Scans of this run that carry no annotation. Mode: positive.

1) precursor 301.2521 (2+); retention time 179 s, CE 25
169.621 <13>
178.626 <5>
203.127 <8>
235.962 <4>
236.920 <12>
254.930 <9>
259.190 <6>
301.252 <100>
321.766 <15>
322.267 <5>

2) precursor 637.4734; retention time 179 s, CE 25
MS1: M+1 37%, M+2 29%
184.073 <21>
185.077 <4>
320.225 <8>
338.236 <33>
356.202 <100>
374.212 <16>
397.228 <11>
416.259 <4>

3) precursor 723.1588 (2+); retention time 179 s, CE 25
301.252 <100>
321.765 <11>
441.888 <51>
442.389 <18>

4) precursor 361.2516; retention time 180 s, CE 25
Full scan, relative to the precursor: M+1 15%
320.226 <20>
338.236 <100>
361.251 <12>

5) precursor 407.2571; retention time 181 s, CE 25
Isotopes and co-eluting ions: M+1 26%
320.225 <10>
338.236 <27>
366.231 <100>

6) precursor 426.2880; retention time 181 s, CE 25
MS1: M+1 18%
304.262 <6>
320.226 <6>
338.236 <28>
366.231 <100>
407.258 <5>

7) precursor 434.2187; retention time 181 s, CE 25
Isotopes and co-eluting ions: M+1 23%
90.977 <5>
220.934 <6>
304.260 <100>

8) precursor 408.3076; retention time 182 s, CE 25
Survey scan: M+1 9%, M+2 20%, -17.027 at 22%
81.019 <29>
94.027 <10>
221.174 <8>
236.161 <6>
250.177 <37>
266.172 <10>
321.228 <8>
339.240 <28>
366.231 <12>
367.234 <100>

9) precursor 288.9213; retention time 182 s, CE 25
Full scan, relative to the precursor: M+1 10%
90.977 <100>
220.934 <59>

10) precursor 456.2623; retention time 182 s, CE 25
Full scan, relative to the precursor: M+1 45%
295.194 <20>
313.204 <100>
331.215 <30>
336.220 <11>
369.230 <36>
387.241 <6>
410.258 <5>
415.236 <64>
456.260 <4>

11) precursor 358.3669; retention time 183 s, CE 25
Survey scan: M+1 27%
90.977 <2>
95.086 <1>
101.060 <2>
116.053 <1>
168.963 <1>
298.877 <1>
298.920 <1>
336.221 <1>
340.358 <1>
358.367 <100>

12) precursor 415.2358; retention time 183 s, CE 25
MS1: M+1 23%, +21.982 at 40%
119.085 <14>
295.194 <20>
313.204 <100>
331.215 <31>
336.220 <13>
355.252 <6>
369.230 <20>
415.235 <23>

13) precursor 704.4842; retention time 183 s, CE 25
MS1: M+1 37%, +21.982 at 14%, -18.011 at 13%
184.073 <100>
704.485 <8>

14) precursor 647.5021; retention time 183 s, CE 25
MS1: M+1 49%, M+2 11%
338.236 <15>
366.231 <100>
407.256 <7>

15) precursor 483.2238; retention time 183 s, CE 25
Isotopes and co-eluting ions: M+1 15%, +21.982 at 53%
198.989 <26>
288.922 <4>
342.308 <7>
353.266 <16>
363.181 <34>
381.191 <10>
391.213 <5>
437.218 <100>

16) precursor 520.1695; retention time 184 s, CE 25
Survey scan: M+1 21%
90.977 <100>
221.919 <19>
264.268 <23>
280.263 <12>
301.211 <23>
379.152 <9>
447.141 <99>
452.182 <6>
502.497 <33>
520.172 <11>

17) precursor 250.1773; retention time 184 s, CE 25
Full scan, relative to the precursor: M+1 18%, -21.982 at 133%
250.177 <100>

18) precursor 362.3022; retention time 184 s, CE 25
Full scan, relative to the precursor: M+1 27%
90.977 <2>
158.964 <2>
164.920 <2>
294.878 <3>
300.288 <1>
321.211 <1>
327.251 <2>
338.236 <1>
339.242 <6>
362.301 <100>

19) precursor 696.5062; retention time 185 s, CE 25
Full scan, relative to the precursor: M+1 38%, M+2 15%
184.073 <53>
185.077 <15>
186.077 <7>
295.194 <11>
313.204 <64>
331.216 <19>
366.231 <13>
369.231 <38>
415.236 <100>
456.262 <8>

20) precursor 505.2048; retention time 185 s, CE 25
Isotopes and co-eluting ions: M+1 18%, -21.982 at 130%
90.977 <64>
198.989 <26>
220.934 <28>
288.921 <24>
301.211 <30>
363.182 <34>
403.173 <15>
431.169 <35>
437.218 <100>
505.206 <14>

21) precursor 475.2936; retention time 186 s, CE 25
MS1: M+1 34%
90.977 <22>
295.195 <27>
313.204 <100>
331.214 <35>
336.220 <13>
353.264 <19>
355.151 <25>
369.233 <39>
415.235 <84>
429.186 <39>

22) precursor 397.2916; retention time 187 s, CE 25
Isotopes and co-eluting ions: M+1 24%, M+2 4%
397.291 <100>

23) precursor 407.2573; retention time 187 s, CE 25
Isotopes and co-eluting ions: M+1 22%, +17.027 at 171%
90.977 <5>
149.023 <9>
248.162 <4>
249.165 <5>
266.172 <7>
267.175 <10>
320.225 <8>
338.236 <33>
366.231 <100>

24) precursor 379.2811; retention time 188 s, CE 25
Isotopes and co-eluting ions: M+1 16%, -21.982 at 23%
90.977 <5>
106.951 <1>
107.967 <1>
158.963 <1>
164.920 <1>
216.755 <1>
328.863 <2>
337.974 <1>
338.193 <1>
379.281 <100>

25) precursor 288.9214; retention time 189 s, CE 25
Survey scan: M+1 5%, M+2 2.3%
90.977 <100>
220.934 <57>

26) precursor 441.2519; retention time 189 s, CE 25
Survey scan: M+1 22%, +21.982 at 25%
90.977 <10>
220.934 <6>
288.921 <5>
321.209 <66>
339.220 <100>
362.236 <17>
381.266 <5>
382.204 <4>
395.246 <31>

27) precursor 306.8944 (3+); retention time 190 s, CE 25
90.977 <100>
158.964 <10>
216.900 <8>
238.907 <21>
260.888 <8>
289.180 <7>

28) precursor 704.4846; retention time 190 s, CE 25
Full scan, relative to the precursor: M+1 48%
184.073 <100>
704.485 <7>

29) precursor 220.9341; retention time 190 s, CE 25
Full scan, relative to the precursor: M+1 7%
90.977 <100>

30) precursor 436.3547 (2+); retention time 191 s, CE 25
86.097 <6>
90.977 <10>
125.000 <6>
126.037 <2>
149.024 <3>
184.073 <6>
220.934 <19>
282.906 <2>
288.922 <18>
436.356 <100>

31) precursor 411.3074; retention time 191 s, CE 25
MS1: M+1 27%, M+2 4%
90.977 <1>
411.307 <100>

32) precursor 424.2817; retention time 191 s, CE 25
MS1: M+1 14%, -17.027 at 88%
80.948 <6>
90.977 <68>
96.993 <10>
133.086 <5>
149.023 <5>
220.934 <100>
288.921 <63>
304.260 <11>
356.845 <5>
383.219 <9>

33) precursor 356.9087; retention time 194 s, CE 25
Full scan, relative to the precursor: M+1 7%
90.977 <59>
220.934 <100>
288.921 <45>
338.341 <6>
339.344 <53>

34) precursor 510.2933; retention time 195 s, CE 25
86.097 <4>
104.107 <100>
167.979 <10>
184.073 <11>
449.240 <20>
510.294 <23>

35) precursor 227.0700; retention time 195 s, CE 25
84.960 <22>
90.977 <100>
125.986 <11>
143.997 <17>
158.964 <18>
163.027 <5>
210.184 <6>

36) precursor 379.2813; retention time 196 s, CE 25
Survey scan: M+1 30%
80.948 <3>
81.070 <2>
90.977 <13>
106.950 <3>
164.920 <2>
214.248 <6>
311.124 <3>
328.861 <5>
337.973 <6>
379.280 <100>

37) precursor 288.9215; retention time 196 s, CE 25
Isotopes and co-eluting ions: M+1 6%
90.977 <100>
220.934 <60>

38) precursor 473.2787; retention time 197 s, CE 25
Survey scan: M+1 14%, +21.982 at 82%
90.977 <14>
172.116 <6>
187.028 <5>
205.038 <4>
355.871 <6>
361.193 <11>
417.254 <5>
427.272 <100>

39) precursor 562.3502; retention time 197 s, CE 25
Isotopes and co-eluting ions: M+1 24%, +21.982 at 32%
90.977 <6>
220.933 <6>
288.921 <8>
421.330 <100>

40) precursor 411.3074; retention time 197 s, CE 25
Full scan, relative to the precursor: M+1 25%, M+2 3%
411.307 <100>

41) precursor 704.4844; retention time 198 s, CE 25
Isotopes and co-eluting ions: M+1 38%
184.073 <100>
704.488 <8>

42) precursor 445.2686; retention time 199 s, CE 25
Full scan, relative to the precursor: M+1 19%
76.022 <9>
80.948 <5>
90.977 <20>
158.964 <5>
176.992 <33>
185.107 <6>
232.928 <5>
308.918 <8>
324.271 <5>
445.268 <100>

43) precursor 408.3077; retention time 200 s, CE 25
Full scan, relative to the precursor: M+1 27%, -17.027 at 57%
80.948 <84>
81.019 <91>
90.977 <60>
94.026 <26>
178.120 <22>
220.934 <22>
221.175 <22>
236.162 <19>
250.177 <100>
367.234 <26>

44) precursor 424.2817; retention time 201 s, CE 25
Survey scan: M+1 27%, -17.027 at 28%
80.948 <5>
90.977 <67>
96.993 <12>
133.086 <4>
158.964 <4>
220.934 <100>
237.149 <5>
252.137 <6>
288.921 <69>
356.848 <5>

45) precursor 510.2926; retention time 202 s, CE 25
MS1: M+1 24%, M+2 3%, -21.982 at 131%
104.107 <57>
167.979 <41>
184.073 <6>
449.240 <67>
467.250 <5>
510.292 <100>

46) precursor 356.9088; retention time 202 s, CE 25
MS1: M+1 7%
90.977 <60>
158.964 <5>
220.934 <100>
288.921 <44>

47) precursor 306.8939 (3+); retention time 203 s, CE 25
90.977 <100>
158.963 <8>
216.899 <7>
238.907 <20>
260.888 <7>
289.178 <8>

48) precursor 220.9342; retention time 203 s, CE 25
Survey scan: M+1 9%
90.977 <100>

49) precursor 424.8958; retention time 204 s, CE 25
90.977 <60>
95.086 <4>
96.993 <5>
213.998 <5>
220.934 <100>
288.921 <82>
356.847 <5>

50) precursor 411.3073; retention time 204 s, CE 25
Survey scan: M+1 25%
411.307 <100>

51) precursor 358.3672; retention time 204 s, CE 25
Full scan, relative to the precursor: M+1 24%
80.948 <1>
90.977 <4>
116.053 <1>
168.963 <2>
220.934 <2>
221.938 <1>
298.877 <3>
298.919 <1>
340.357 <1>
358.367 <100>

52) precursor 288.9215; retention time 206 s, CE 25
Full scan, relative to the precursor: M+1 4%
90.977 <100>
220.934 <59>

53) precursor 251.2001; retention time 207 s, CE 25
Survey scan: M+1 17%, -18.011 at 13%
81.070 <11>
95.086 <13>
107.086 <9>
119.086 <9>
121.101 <13>
133.101 <10>
135.080 <12>
215.179 <25>
233.190 <26>
251.202 <100>

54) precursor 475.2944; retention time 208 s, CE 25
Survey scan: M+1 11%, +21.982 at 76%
90.977 <5>
355.253 <6>
362.187 <5>
363.190 <13>
419.253 <8>
429.288 <100>
475.297 <24>

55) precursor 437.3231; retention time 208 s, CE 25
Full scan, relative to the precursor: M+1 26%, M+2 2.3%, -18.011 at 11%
90.977 <3>
169.025 <1>
220.934 <5>
288.921 <3>
437.322 <100>

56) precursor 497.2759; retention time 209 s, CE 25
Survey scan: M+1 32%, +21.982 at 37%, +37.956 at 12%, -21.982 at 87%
80.948 <3>
90.977 <8>
133.101 <4>
184.073 <3>
214.922 <4>
220.934 <5>
288.922 <4>
451.270 <53>
469.281 <52>
497.276 <100>

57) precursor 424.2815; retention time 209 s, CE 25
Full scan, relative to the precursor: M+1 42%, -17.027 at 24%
80.948 <6>
90.977 <75>
96.993 <8>
220.934 <100>
239.148 <6>
288.921 <64>
356.849 <5>

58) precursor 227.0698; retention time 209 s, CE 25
84.960 <20>
90.977 <100>
125.986 <9>
143.997 <16>
158.964 <16>
163.027 <5>
210.185 <14>

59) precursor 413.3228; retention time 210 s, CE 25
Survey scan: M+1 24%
413.323 <100>

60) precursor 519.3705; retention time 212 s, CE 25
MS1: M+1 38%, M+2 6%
299.061 <4>
362.187 <82>
418.250 <100>
451.271 <12>
469.282 <10>
474.312 <83>

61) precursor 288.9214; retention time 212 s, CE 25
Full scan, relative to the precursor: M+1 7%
90.977 <100>
220.934 <58>

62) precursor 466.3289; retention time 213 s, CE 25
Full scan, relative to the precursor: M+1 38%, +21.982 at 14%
80.948 <6>
90.977 <19>
262.922 <21>
294.315 <100>
312.326 <48>
378.372 <8>
392.293 <9>
448.317 <34>
449.444 <9>
466.325 <49>

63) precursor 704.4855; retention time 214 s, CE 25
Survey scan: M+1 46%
184.073 <100>
185.076 <4>
704.487 <7>

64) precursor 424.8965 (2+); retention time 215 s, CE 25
90.977 <38>
220.934 <88>
226.951 <5>
288.921 <100>
356.846 <5>
378.839 <4>

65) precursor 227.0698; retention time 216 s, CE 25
84.960 <20>
90.977 <100>
125.986 <11>
143.997 <15>
158.964 <15>
163.027 <5>

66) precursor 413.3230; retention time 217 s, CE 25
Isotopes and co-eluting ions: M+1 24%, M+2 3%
90.977 <1>
413.322 <100>

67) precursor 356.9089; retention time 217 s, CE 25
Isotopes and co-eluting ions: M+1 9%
90.977 <61>
220.934 <100>
288.921 <43>

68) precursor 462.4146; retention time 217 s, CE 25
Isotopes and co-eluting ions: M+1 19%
80.948 <25>
82.945 <37>
90.977 <100>
128.953 <39>
246.946 <31>
258.912 <32>
278.895 <25>
288.919 <27>
298.933 <24>
326.895 <35>

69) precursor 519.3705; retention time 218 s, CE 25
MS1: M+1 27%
299.061 <5>
306.125 <4>
362.187 <82>
418.250 <100>
474.312 <88>

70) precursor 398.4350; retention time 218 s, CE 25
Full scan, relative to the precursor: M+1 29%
90.977 <1>
398.435 <100>

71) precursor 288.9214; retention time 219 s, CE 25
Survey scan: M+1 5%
90.977 <100>
220.934 <59>

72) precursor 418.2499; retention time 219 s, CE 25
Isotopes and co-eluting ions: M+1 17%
90.977 <23>
220.934 <12>
250.062 <5>
282.905 <19>
300.916 <6>
306.125 <32>
350.892 <17>
362.187 <100>
372.256 <4>
418.251 <13>

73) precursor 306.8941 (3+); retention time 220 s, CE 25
90.977 <100>
158.964 <9>
216.899 <8>
238.907 <19>
260.888 <8>
289.179 <6>

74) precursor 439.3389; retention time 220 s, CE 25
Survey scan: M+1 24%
81.070 <1>
85.101 <1>
90.977 <2>
95.086 <1>
109.101 <1>
183.174 <1>
220.934 <2>
288.921 <1>
383.140 <1>
439.338 <100>

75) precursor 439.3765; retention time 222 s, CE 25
81.070 <74>
83.086 <40>
85.101 <50>
90.977 <100>
95.086 <93>
109.102 <71>
183.174 <74>
220.934 <38>
383.139 <28>

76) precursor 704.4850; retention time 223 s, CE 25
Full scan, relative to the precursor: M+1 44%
184.073 <100>
704.484 <9>

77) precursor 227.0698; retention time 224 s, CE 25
84.960 <22>
90.977 <100>
125.986 <11>
143.997 <16>
158.964 <17>
163.027 <5>

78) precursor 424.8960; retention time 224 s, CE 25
90.977 <57>
95.085 <5>
220.934 <100>
288.921 <74>
356.849 <12>
374.858 <7>

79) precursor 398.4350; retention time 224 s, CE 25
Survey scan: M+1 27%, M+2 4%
90.977 <1>
398.434 <100>

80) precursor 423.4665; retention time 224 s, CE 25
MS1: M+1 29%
90.977 <1>
423.466 <100>

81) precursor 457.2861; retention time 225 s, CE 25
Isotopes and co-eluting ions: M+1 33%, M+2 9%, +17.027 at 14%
345.161 <11>
401.223 <100>
457.284 <17>

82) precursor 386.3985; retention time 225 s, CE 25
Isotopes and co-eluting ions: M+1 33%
80.948 <1>
90.977 <5>
232.928 <2>
238.908 <1>
250.938 <1>
358.888 <1>
386.398 <100>

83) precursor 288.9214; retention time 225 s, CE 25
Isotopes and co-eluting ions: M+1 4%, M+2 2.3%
90.977 <100>
220.934 <60>

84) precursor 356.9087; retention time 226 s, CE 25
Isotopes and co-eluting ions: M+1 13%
90.977 <68>
158.963 <4>
220.934 <100>
288.921 <50>

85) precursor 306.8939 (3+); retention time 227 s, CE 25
90.977 <100>
158.964 <9>
216.899 <9>
238.906 <19>
260.888 <7>
289.179 <6>

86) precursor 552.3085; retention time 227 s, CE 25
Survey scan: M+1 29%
90.977 <7>
104.107 <5>
142.938 <100>
184.073 <24>
288.922 <4>
440.206 <7>
496.268 <15>
511.282 <5>

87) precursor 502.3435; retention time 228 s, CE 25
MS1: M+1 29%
90.977 <11>
220.934 <8>
264.268 <11>
299.061 <7>
401.223 <100>
457.286 <82>
459.286 <7>

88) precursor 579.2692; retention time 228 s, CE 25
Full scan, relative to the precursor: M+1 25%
83.086 <5>
90.977 <9>
95.086 <7>
142.938 <18>
164.920 <100>
184.073 <44>
185.076 <10>
220.934 <6>
288.921 <8>
294.877 <7>

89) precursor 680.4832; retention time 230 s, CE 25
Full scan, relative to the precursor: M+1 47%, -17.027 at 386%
184.073 <100>
214.798 <4>
495.265 <5>
607.388 <5>

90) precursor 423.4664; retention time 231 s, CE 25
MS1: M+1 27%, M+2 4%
423.466 <100>

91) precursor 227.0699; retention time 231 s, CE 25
84.960 <23>
90.977 <100>
125.986 <11>
143.997 <18>
158.964 <16>
163.027 <6>

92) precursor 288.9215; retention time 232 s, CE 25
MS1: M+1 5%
90.977 <100>
220.934 <59>

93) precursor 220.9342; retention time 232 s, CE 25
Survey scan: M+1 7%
90.977 <100>

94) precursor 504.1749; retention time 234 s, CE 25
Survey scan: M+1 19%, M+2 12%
90.977 <100>
208.912 <50>
220.934 <29>
221.919 <31>
234.927 <35>
288.921 <27>
300.061 <5>
350.893 <8>
431.145 <15>
504.170 <6>

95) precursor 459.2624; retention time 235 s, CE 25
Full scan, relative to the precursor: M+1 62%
90.977 <6>
120.003 <4>
205.985 <49>
213.987 <4>
339.289 <3>
353.236 <2>
403.199 <7>
413.208 <9>
413.274 <7>
459.262 <100>

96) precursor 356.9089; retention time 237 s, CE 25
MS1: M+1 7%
90.977 <61>
158.964 <4>
220.934 <100>
288.921 <45>

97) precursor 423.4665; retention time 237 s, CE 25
80.948 <1>
90.977 <3>
124.952 <5>
142.963 <1>
149.023 <2>
179.970 <1>
220.934 <1>
355.252 <1>
395.242 <1>
423.466 <100>

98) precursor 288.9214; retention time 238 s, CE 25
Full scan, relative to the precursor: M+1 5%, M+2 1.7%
90.977 <100>
220.934 <58>

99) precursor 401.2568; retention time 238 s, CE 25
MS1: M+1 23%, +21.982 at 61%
299.225 <20>
355.251 <100>
373.262 <32>
396.278 <12>
401.257 <78>

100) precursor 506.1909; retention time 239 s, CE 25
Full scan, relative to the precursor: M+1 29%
90.977 <89>
208.911 <8>
220.934 <12>
221.919 <44>
288.921 <12>
433.161 <100>
506.193 <9>

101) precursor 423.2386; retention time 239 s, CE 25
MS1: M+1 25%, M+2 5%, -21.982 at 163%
80.948 <1>
90.977 <2>
124.952 <2>
142.962 <1>
214.781 <1>
220.934 <1>
355.249 <1>
373.262 <1>
395.244 <1>
423.238 <100>

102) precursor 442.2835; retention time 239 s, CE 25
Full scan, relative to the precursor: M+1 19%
90.977 <9>
299.225 <5>
355.251 <62>
373.262 <18>
396.277 <5>
401.257 <100>
442.289 <8>

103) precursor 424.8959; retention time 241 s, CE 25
80.948 <4>
90.977 <50>
112.991 <5>
131.001 <6>
133.101 <11>
220.934 <100>
288.921 <75>
323.225 <7>
379.252 <63>

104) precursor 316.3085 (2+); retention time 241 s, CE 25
140.143 <40>
232.928 <40>
250.938 <22>
252.896 <9>
266.893 <13>
270.906 <13>
316.313 <42>
492.474 <100>
493.477 <24>
518.489 <22>

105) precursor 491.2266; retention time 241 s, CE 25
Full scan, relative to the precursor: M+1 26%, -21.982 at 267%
90.977 <6>
423.238 <100>
463.232 <5>

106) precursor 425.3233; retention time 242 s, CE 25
90.977 <36>
112.991 <4>
131.001 <4>
133.101 <4>
220.934 <47>
288.921 <34>
298.878 <4>
323.224 <4>
379.251 <46>
425.323 <100>

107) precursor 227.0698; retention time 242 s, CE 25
84.960 <19>
90.977 <100>
125.986 <9>
143.997 <15>
158.964 <16>
163.027 <5>

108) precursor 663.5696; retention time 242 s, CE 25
439.203 <20>
495.265 <100>
551.328 <75>
607.390 <45>
663.570 <35>

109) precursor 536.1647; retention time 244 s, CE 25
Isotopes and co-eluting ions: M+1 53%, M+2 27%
90.977 <13>
167.055 <16>
239.094 <9>
262.923 <9>
281.052 <10>
299.061 <100>
330.844 <12>
344.976 <9>
359.028 <10>
415.036 <26>

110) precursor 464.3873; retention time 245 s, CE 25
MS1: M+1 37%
86.097 <10>
90.977 <9>
125.000 <13>
184.073 <12>
282.905 <3>
350.892 <2>
363.788 <2>
381.796 <6>
423.238 <21>
464.386 <100>

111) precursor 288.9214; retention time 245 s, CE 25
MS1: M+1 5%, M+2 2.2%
90.977 <100>
220.934 <58>

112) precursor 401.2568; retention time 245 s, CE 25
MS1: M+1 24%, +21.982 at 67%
299.225 <19>
355.251 <100>
373.261 <29>
396.278 <9>
401.258 <73>

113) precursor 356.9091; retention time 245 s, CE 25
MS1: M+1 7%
90.977 <60>
220.934 <100>
288.921 <44>

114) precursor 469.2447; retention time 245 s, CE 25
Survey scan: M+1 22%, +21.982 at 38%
90.977 <5>
339.286 <12>
368.247 <12>
423.238 <100>

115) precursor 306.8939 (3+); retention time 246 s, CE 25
90.977 <100>
158.964 <9>
216.899 <8>
238.907 <20>
260.887 <7>
289.180 <8>

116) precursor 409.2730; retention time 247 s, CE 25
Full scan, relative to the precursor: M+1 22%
80.948 <10>
90.977 <8>
220.934 <5>
340.252 <26>
368.247 <100>
386.257 <7>
409.274 <12>

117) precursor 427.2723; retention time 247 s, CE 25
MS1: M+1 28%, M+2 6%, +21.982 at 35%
325.241 <10>
381.267 <100>
427.272 <24>

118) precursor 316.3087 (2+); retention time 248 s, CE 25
140.143 <42>
214.917 <7>
232.928 <31>
250.938 <19>
266.893 <8>
270.906 <7>
316.310 <48>
492.474 <100>
493.477 <31>
518.490 <24>

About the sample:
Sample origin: Homo sapiens
MS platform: ABI Sciex 6600 TripleTOF
Genotype: circLARP2 knockout
Strain: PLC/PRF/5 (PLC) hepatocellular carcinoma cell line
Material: Cultured cells
Sample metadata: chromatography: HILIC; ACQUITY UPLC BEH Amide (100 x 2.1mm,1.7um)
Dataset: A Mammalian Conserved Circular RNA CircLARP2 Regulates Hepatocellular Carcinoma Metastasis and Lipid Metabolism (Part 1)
